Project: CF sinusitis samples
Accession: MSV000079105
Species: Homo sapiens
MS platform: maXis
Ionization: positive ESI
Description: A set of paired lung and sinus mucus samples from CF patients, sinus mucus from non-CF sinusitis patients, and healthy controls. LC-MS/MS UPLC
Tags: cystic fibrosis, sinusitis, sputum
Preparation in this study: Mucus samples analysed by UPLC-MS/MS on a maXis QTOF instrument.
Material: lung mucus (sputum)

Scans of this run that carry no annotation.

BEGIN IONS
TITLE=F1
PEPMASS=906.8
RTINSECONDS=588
430.9 100
227.0 67
184.1 60
566.9 59
294.9 55
362.9 48
704.3 47
817.6 45
277.0 44
498.9 43
725.7 42
271.0 41
764.2 39
228.0 39
305.2 37
439.2 35
465.2 35
560.5 35
698.5 35
709.5 34
636.9 33
795.6 33
768.6 32
371.2 32
848.6 32
159.0 31
656.7 31
609.8 30
END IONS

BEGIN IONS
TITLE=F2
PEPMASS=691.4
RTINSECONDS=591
691.4 100
201.0 50
159.0 36
227.0 25
216.9 24
270.0 19
280.9 18
622.4 18
681.9 17
352.9 16
362.9 16
267.0 16
596.8 16
687.5 15
203.0 15
627.5 15
379.1 15
460.8 15
466.8 15
355.0 14
422.9 14
464.5 14
381.3 14
577.5 14
466.5 13
689.4 13
514.3 12
284.9 12
END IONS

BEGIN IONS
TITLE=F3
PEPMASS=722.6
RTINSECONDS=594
722.6 100
227.0 48
184.1 34
666.5 24
542.5 18
97.1 17
680.5 17
448.9 17
587.0 16
159.0 15
228.0 14
135.0 13
467.5 13
381.0 13
589.8 13
185.1 13
298.9 13
551.8 13
130.0 12
242.9 12
310.0 12
542.5 12
685.4 12
279.3 11
574.8 11
120.1 11
449.2 11
378.9 11
END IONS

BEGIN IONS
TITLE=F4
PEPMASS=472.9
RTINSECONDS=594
135.0 100
201.0 98
172.1 77
209.1 52
269.0 49
159.0 44
251.1 44
347.3 44
471.3 43
91.0 41
141.0 41
153.0 38
214.1 38
133.0 36
473.2 36
416.9 35
185.1 34
358.2 34
151.0 29
331.2 29
399.9 28
303.2 27
348.9 27
470.5 26
470.6 26
471.4 24
388.3 23
END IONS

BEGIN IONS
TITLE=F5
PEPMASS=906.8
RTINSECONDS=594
430.9 100
498.9 66
226.9 52
566.9 49
367.2 42
723.8 42
729.7 40
159.0 39
737.8 38
862.5 36
278.1 36
469.9 35
699.1 35
556.9 34
790.9 34
362.9 33
447.9 33
229.0 32
430.3 32
835.7 31
227.0 31
294.9 30
768.6 30
835.8 30
501.9 28
635.6 28
818.8 28
821.8 28
END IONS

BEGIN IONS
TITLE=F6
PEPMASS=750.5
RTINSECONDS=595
184.1 100
159.0 43
466.5 39
748.5 30
361.3 29
704.5 29
307.2 28
708.5 28
705.5 27
135.1 26
707.5 26
711.4 26
475.5 26
366.9 25
420.8 25
748.6 25
186.1 24
121.1 24
201.0 23
516.9 23
309.1 22
391.3 22
750.5 22
465.2 21
311.2 21
409.1 21
585.5 20
605.5 20
END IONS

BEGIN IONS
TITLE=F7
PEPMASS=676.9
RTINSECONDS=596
336.9 100
472.9 81
201.0 49
407.0 44
404.9 40
466.5 35
227.0 34
430.9 34
135.0 30
390.8 30
426.2 28
294.9 28
238.1 27
159.0 27
476.0 26
567.8 26
184.1 25
424.9 25
535.5 25
475.1 25
215.1 24
335.3 24
406.9 24
311.3 24
605.4 24
362.9 23
446.9 23
540.9 23
END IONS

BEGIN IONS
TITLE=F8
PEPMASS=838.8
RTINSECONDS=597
362.9 100
430.9 83
227.0 79
184.1 75
498.9 32
835.7 26
776.6 25
836.6 24
835.5 24
777.6 23
294.9 20
499.9 20
836.6 20
836.7 20
768.5 19
175.0 18
278.9 18
769.6 18
296.9 18
437.2 18
679.7 18
431.9 17
644.8 17
768.6 17
770.5 17
266.0 16
832.6 16
571.3 16
END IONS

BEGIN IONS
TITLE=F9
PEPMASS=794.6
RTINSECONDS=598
794.6 100
735.5 99
184.1 54
794.5 48
725.6 38
773.5 33
612.5 30
135.1 29
185.1 27
605.5 25
159.0 24
243.9 24
265.2 24
542.5 24
411.6 24
266.0 23
548.8 23
740.6 23
566.8 23
622.7 23
665.9 21
227.0 21
565.8 21
731.5 21
480.8 21
630.7 21
147.0 20
201.0 20
END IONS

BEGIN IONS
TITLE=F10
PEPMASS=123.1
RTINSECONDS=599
106.1 100
121.1 67
110.1 51
107.1 32
92.0 32
120.1 28
51.9 22
120.2 19
106.3 13
107.7 12
107.0 10
END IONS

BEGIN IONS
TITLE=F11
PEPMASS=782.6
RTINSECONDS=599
184.1 100
599.5 57
782.6 50
337.3 49
466.9 46
447.3 43
389.3 38
780.6 35
551.8 35
566.8 32
779.6 31
782.5 29
398.9 29
725.5 28
723.5 28
201.0 27
159.0 26
597.5 26
782.2 26
266.0 26
558.8 26
147.0 25
294.9 25
517.4 25
249.2 23
339.3 23
588.8 23
245.0 22
END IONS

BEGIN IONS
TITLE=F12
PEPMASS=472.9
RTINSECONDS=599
201.0 100
135.0 70
159.0 67
294.9 61
150.1 60
325.2 55
227.0 47
280.9 47
471.3 47
330.9 45
137.0 43
130.0 40
133.0 40
471.2 38
427.2 36
452.8 35
473.2 33
372.2 28
311.2 26
180.2 22
403.1 21
402.4 14
331.5 10
206.0 6
END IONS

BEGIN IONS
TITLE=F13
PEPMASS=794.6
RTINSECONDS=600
794.6 100
227.0 80
184.1 74
735.5 67
736.5 63
794.5 47
737.5 47
147.0 45
130.0 42
657.8 42
242.9 41
478.8 36
606.5 36
164.0 36
792.3 35
619.6 34
609.8 33
611.6 33
353.3 33
736.7 33
739.5 32
159.0 31
506.0 30
666.5 30
665.9 29
186.0 27
217.1 27
302.9 27
END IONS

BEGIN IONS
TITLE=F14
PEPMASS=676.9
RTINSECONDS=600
201.0 100
271.0 54
184.1 30
404.9 30
268.9 28
227.0 27
336.9 25
298.9 21
242.9 20
572.9 20
98.1 20
312.9 20
403.3 19
446.9 19
654.8 19
401.9 19
338.9 18
675.3 18
277.1 17
315.1 17
208.9 16
272.0 16
159.0 16
489.8 16
673.6 16
412.9 16
366.9 15
674.4 15
END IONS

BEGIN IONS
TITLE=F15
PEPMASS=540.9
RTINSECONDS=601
201.0 100
130.0 37
538.6 32
537.6 28
227.0 27
159.0 20
123.0 19
272.9 19
334.2 19
139.1 18
198.0 18
540.9 17
230.9 17
135.0 16
539.3 16
256.3 16
272.0 16
539.3 16
502.5 13
537.6 13
377.2 12
540.8 12
202.0 12
268.9 12
378.9 11
539.2 11
470.8 10
451.2 10
END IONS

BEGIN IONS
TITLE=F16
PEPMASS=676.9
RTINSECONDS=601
201.0 100
336.9 55
227.0 48
184.1 33
198.0 29
129.0 29
404.9 28
405.9 28
177.1 25
464.4 25
91.0 24
538.2 24
642.4 24
135.0 24
329.2 23
347.0 23
347.3 22
500.9 22
159.0 22
266.0 21
458.8 21
268.9 20
271.0 20
294.9 20
378.9 19
393.2 19
442.8 19
644.8 19
END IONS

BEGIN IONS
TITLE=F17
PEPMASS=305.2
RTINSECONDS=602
305.2 100
91.1 83
212.2 54
213.2 34
276.2 31
233.1 31
287.2 24
163.1 15
END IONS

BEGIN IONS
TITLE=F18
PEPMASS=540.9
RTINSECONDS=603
201.0 100
537.6 42
336.9 39
227.0 29
538.6 28
271.0 25
266.0 23
537.6 23
135.0 17
518.3 17
425.1 16
340.9 15
161.1 15
276.9 15
201.0 14
268.9 14
439.3 13
541.2 13
338.9 13
390.9 12
538.7 11
336.8 11
537.7 11
539.3 11
198.0 10
541.1 10
236.1 10
534.9 10
END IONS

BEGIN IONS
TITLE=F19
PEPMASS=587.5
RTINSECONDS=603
587.6 100
585.5 30
429.2 19
584.9 18
159.0 17
246.0 17
435.2 17
551.3 17
135.0 16
451.4 16
452.8 16
583.9 16
329.2 15
227.0 15
322.9 15
584.5 15
250.1 14
390.9 14
291.2 14
198.0 13
385.2 13
587.3 13
175.0 13
585.9 13
587.6 11
587.4 11
384.9 10
211.1 10
END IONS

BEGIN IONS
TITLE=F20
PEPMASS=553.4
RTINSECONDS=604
313.2 100
550.6 96
551.6 86
551.3 37
263.2 31
270.3 31
129.0 29
311.2 29
314.2 28
123.0 28
232.9 25
227.0 24
245.0 23
425.5 22
201.0 21
213.0 21
379.4 21
499.2 21
516.8 21
545.5 21
216.9 21
298.4 21
226.9 20
312.2 19
159.0 19
553.4 19
215.0 18
243.0 18
END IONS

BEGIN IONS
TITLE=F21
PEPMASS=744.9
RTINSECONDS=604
184.1 100
227.0 60
336.9 56
744.5 54
201.0 37
705.5 36
311.3 28
140.1 27
538.6 26
381.3 25
404.9 25
430.9 24
159.0 24
553.4 23
391.2 23
216.9 22
228.0 22
183.9 21
405.9 21
216.0 21
242.9 21
239.9 20
271.0 20
294.9 20
418.3 20
575.5 20
522.8 20
680.5 20
END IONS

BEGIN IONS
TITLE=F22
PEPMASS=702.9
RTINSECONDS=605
227.0 100
337.3 34
430.9 15
184.1 13
362.9 13
228.0 13
159.0 10
279.3 8
294.9 8
321.2 7
702.5 6
656.6 6
229.0 6
364.9 5
362.8 5
296.9 5
373.2 5
198.0 5
481.8 5
484.8 5
642.2 5
338.3 5
339.3 4
363.9 4
123.1 4
363.2 4
199.0 4
541.8 4
END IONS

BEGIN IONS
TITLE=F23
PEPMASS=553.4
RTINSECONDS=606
550.6 100
313.2 68
551.6 68
227.0 46
200.9 40
281.0 35
177.0 35
244.9 32
553.5 31
276.3 27
348.9 27
254.3 26
416.2 26
420.8 26
468.5 25
266.0 24
308.2 24
398.9 24
130.0 24
435.2 24
243.1 23
337.9 23
339.2 23
483.5 22
314.2 21
382.8 20
216.9 20
465.3 19
END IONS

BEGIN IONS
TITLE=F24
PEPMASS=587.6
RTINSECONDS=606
587.6 100
587.4 31
385.2 27
198.0 23
453.1 22
437.2 21
230.9 20
245.0 20
473.2 20
147.0 19
354.0 19
567.5 19
580.8 19
298.9 18
459.4 18
544.4 18
223.9 17
384.8 17
177.0 17
271.0 17
587.5 16
207.1 16
520.8 15
227.0 15
159.0 13
587.7 13
346.3 13
587.9 13
END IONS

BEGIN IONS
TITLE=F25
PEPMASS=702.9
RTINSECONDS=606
227.0 100
362.9 27
337.3 24
430.9 21
294.9 19
339.3 14
184.1 14
135.1 11
159.0 11
338.3 10
263.2 8
258.0 7
281.3 6
438.3 6
95.0 6
361.8 6
663.2 6
684.6 6
364.3 6
330.1 6
177.2 6
227.9 6
135.0 6
163.1 6
389.2 5
550.8 5
699.6 5
113.1 5
END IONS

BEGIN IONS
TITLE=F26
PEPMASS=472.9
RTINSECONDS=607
201.0 100
471.3 78
130.0 47
473.3 38
271.0 33
165.1 33
227.0 33
423.8 31
159.0 29
471.2 28
267.0 28
203.0 27
470.4 26
135.0 25
176.1 24
305.2 24
242.9 22
470.3 19
203.1 13
209.4 9
61.6 4
107.2 4
134.4 4
END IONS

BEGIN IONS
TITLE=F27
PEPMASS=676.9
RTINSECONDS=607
201.0 100
227.0 89
336.9 37
266.0 36
674.6 36
271.0 36
160.0 29
294.9 29
228.0 27
441.1 27
269.9 23
272.0 23
337.9 23
335.0 23
496.8 23
389.8 22
407.0 22
492.9 22
404.9 21
279.3 20
539.3 20
372.0 20
673.5 20
235.1 18
674.3 18
251.1 17
536.8 17
558.8 17
END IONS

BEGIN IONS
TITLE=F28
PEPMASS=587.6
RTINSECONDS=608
587.6 100
159.0 22
200.9 14
249.2 13
341.1 12
272.9 11
585.9 10
585.5 9
344.9 8
247.1 8
269.9 8
573.4 8
235.0 8
497.4 8
197.1 8
227.0 8
378.3 8
228.0 7
430.9 7
485.3 7
332.9 7
353.9 7
349.2 6
499.8 6
585.4 6
337.5 6
298.9 6
358.2 6
END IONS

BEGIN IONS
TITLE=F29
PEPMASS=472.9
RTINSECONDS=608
201.0 100
161.0 71
471.4 63
136.0 61
159.0 56
335.2 55
135.0 54
300.9 54
130.0 53
251.1 51
228.0 50
240.9 50
363.2 46
421.9 45
334.3 44
473.2 44
227.0 43
433.2 43
136.0 42
203.1 42
320.2 42
339.3 42
331.9 41
419.2 41
276.9 39
417.3 38
311.3 37
131.0 36
END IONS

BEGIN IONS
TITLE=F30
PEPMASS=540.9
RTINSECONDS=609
201.0 100
538.6 39
135.0 27
266.0 26
537.6 24
283.3 18
540.9 16
147.0 15
254.3 15
298.1 14
284.3 14
470.3 14
306.0 14
383.0 13
305.2 13
226.9 13
243.9 13
295.2 13
197.1 12
390.9 12
271.0 12
426.5 12
498.4 11
502.5 11
198.0 10
202.0 10
502.5 10
536.2 10
END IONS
